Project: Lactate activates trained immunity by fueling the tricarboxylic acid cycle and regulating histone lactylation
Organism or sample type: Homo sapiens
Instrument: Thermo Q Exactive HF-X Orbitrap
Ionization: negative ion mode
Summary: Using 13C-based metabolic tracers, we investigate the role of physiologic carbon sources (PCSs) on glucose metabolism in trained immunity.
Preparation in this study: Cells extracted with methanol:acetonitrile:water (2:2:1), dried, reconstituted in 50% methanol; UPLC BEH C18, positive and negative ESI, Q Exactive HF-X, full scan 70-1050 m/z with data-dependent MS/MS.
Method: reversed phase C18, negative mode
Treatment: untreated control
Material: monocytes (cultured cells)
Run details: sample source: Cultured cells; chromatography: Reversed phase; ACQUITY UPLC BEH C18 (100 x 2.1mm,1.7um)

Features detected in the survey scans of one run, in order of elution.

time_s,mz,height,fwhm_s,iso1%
557,422.2672,1.9e3,7,-
557,594.3429,1.9e3,4,-
558,523.1904,1.4e4,3,43
558,421.1886,1.1e4,3,-
558,573.3597,8.1e3,4,-
558,591.1797,6.0e3,3,-
558,633.4952,3.4e3,3,-
558,624.2978,2.9e3,2,-
558,497.2981,2.8e3,14,-
558,466.2583,2.7e3,4,-
558,625.4902,1.9e4,5,45
558,404.2065,1.4e4,3,-
558,630.3456,8.6e3,4,39
558,407.1943,4.4e3,9,-
558,545.1727,4.3e3,3,-
558,445.1752,3.7e3,3,-
558,431.2423,3.0e3,3,-
558,613.1628,2.9e3,2,-
558,445.2749,2.8e3,3,-
558,645.1476,2.7e3,17,-
558,587.2855,2.3e3,3,-
558,523.2290,2.1e3,2,-
558,429.1877,2.0e3,6,-
558,630.3904,4.1e3,3,-
558,496.3052,3.7e3,4,-
558,561.2614,2.1e3,4,-
558,623.4744,1.9e3,4,-
558,399.2762,1.9e3,9,-
559,593.2750,1.2e4,4,29
559,639.5058,2.8e3,7,-
559,622.2819,2.6e3,2,-
559,543.2486,2.1e3,6,-
559,451.2563,1.9e3,12,-
559,554.2908,1.8e3,3,-
559,603.5045,1.9e4,3,44
559,422.2846,1.3e4,35,18
559,554.3115,5.4e3,3,-
559,595.4782,5.2e3,2,-
559,646.2945,4.6e3,4,35
559,537.1996,3.6e3,22,-
559,407.2036,3.5e3,2,-
559,478.2358,3.1e3,24,-
559,641.2762,3.0e3,3,-
559,609.4592,2.5e3,6,-
559,560.3013,2.5e3,3,-
559,433.2371,2.5e3,2,-
559,436.2837,2.3e3,12,-
559,559.4765,2.1e3,9,-
559,513.2099,2.0e3,4,-
559,602.3116,1.9e3,3,-
559,507.3545,1.9e3,7,-
560,593.1623,2.0e4,4,42
560,523.2383,1.9e4,24,-
560,475.2627,1.8e4,3,28
560,420.2843,1.6e4,24,-
560,413.2487,1.5e4,5,22
560,613.1761,1.2e4,19,-
560,529.2577,9.2e3,3,36
560,589.4888,7.9e3,4,42
560,407.2578,5.9e3,4,-
560,435.2347,3.2e3,5,-
560,453.2807,2.9e3,6,-
560,408.2766,2.6e3,5,-
560,549.2452,2.5e3,3,-
560,523.3316,2.5e3,7,-
560,610.3396,2.4e3,6,-
560,605.1881,2.2e3,8,-
560,596.4039,2.2e3,2,-
560,402.2329,2.0e3,2,-
560,605.2745,2.0e3,2,-
560,501.3004,1.9e3,2,-
560,648.5334,5.1e3,17,-
560,626.2299,2.5e3,2,-
560,566.2908,2.2e3,2,-
560,418.9118,1.9e3,3,-
561,604.2462,1.1e4,4,30
561,455.2319,5.4e3,4,-
561,566.2548,3.1e3,3,-
561,613.5268,3.0e3,11,-
561,455.2757,2.0e3,10,-
561,615.5427,4.4e3,15,-
561,465.2150,3.4e3,3,-
561,489.2147,2.8e3,3,-
561,414.3234,2.3e3,12,-
562,423.1954,2.0e4,3,19
562,477.2329,1.7e4,19,-
562,471.3486,1.4e4,3,38
562,613.2103,1.2e4,13,23
562,545.2200,1.2e4,24,29
562,503.1306,1.1e4,3,18
562,552.3158,1.1e4,4,27
562,485.1403,8.5e3,4,26
562,448.2479,8.1e3,3,22
562,413.1664,7.3e3,2,-
562,416.3389,6.5e3,3,-
562,604.2890,6.3e3,3,-
562,409.2621,5.7e3,18,-
562,524.2417,5.5e3,25,-
562,457.2189,4.9e3,4,-
562,404.2484,4.7e3,3,-
562,399.2556,4.6e3,17,-
562,620.3069,4.5e3,3,-
562,571.2912,4.3e3,2,-
562,415.1632,4.2e3,3,-
562,405.2526,3.6e3,12,-
562,628.5265,3.4e3,6,-
562,527.3165,3.2e3,3,-
562,520.9108,2.9e3,6,-
562,577.1589,2.9e3,16,-
562,547.2433,2.8e3,22,-
562,635.5107,2.8e3,4,-
562,530.2355,2.7e3,6,-
562,514.2627,2.6e3,13,-
562,465.3078,2.5e3,12,-
562,511.3102,2.5e3,21,-
562,459.2527,2.2e3,18,-
562,472.2750,2.2e3,6,-
562,403.2706,2.1e3,16,-
562,465.2881,2.0e3,3,-
562,517.3572,1.9e3,4,-
562,539.2897,1.8e3,3,-
563,547.1906,1.4e4,4,32
563,608.2626,7.3e3,3,-
563,469.1749,3.9e3,4,-
563,569.1739,3.9e3,3,-
563,568.3064,2.9e3,6,-
563,399.1715,2.8e3,3,-
563,632.3601,2.3e3,5,-
563,537.1619,2.3e3,2,-
563,631.5194,1.8e3,3,-
563,428.2062,1.9e4,3,23
563,401.1874,1.4e4,3,24
563,477.1878,8.1e3,3,-
563,615.1815,6.9e3,3,-
563,501.1854,5.8e3,3,37
563,454.2373,4.2e3,3,-
563,433.2370,3.5e3,3,-
563,615.3576,2.9e3,3,-
563,453.1491,2.6e3,6,-
563,545.3089,2.1e3,9,-
563,465.2536,2.1e3,15,-
563,595.4778,7.2e3,3,44
563,409.2728,6.8e3,5,-
563,580.3277,6.4e3,3,33
563,637.2790,4.4e3,3,-
563,439.2477,4.0e3,6,-
563,612.3345,3.7e3,14,-
563,415.2711,3.6e3,5,-
563,449.1670,2.1e3,9,-
563,445.2395,1.8e3,4,-
564,499.2772,1.4e4,24,-
564,580.2891,6.1e3,2,-
564,483.2356,5.1e3,6,-
564,509.1702,4.5e3,23,-
564,525.3661,3.4e3,3,-
564,600.3640,3.2e3,3,-
564,536.2428,3.0e3,7,-
564,468.2463,2.0e3,6,-
564,435.2964,1.9e4,44,-
564,627.5226,5.5e3,7,-
564,472.2662,3.4e3,7,-
564,527.2900,3.1e3,9,-
564,416.3209,2.8e3,10,-
564,445.2479,2.1e3,12,-
565,423.2694,1.5e4,5,-
565,393.2947,1.2e4,15,-
565,578.3109,8.1e3,3,-
565,499.1906,7.3e3,4,-
565,437.2925,5.8e3,24,-
565,618.5067,5.1e3,16,-
565,559.4026,4.7e3,3,-
565,477.1586,4.1e3,10,-
565,524.2996,2.9e3,5,-
565,403.2893,2.4e3,9,-
565,429.2166,2.3e3,13,-
565,471.2088,2.2e3,17,-
565,446.2998,2.0e3,6,-
565,422.2672,1.9e3,8,-
566,641.5194,1.3e4,4,37
566,419.2446,1.1e4,3,-
566,462.2381,7.9e3,14,-
566,395.2758,7.0e3,14,-
566,433.2162,6.7e3,5,-
566,609.4947,6.5e3,3,-
566,395.2395,6.2e3,11,-
566,549.2455,6.1e3,4,-
566,411.2343,5.6e3,29,-
566,508.3285,5.6e3,2,-
566,415.2863,4.1e3,5,-
566,523.1997,3.5e3,17,-
566,474.1590,3.1e3,69,-
566,429.2862,3.1e3,6,-
566,594.8838,2.6e3,5,-
566,505.3396,2.5e3,14,-
566,473.1581,2.4e3,19,-
566,435.3141,2.2e3,23,-
566,447.3140,2.0e3,6,-
566,463.3284,1.9e3,10,-
567,474.2637,1.4e4,4,-
567,529.3055,1.3e4,2,-
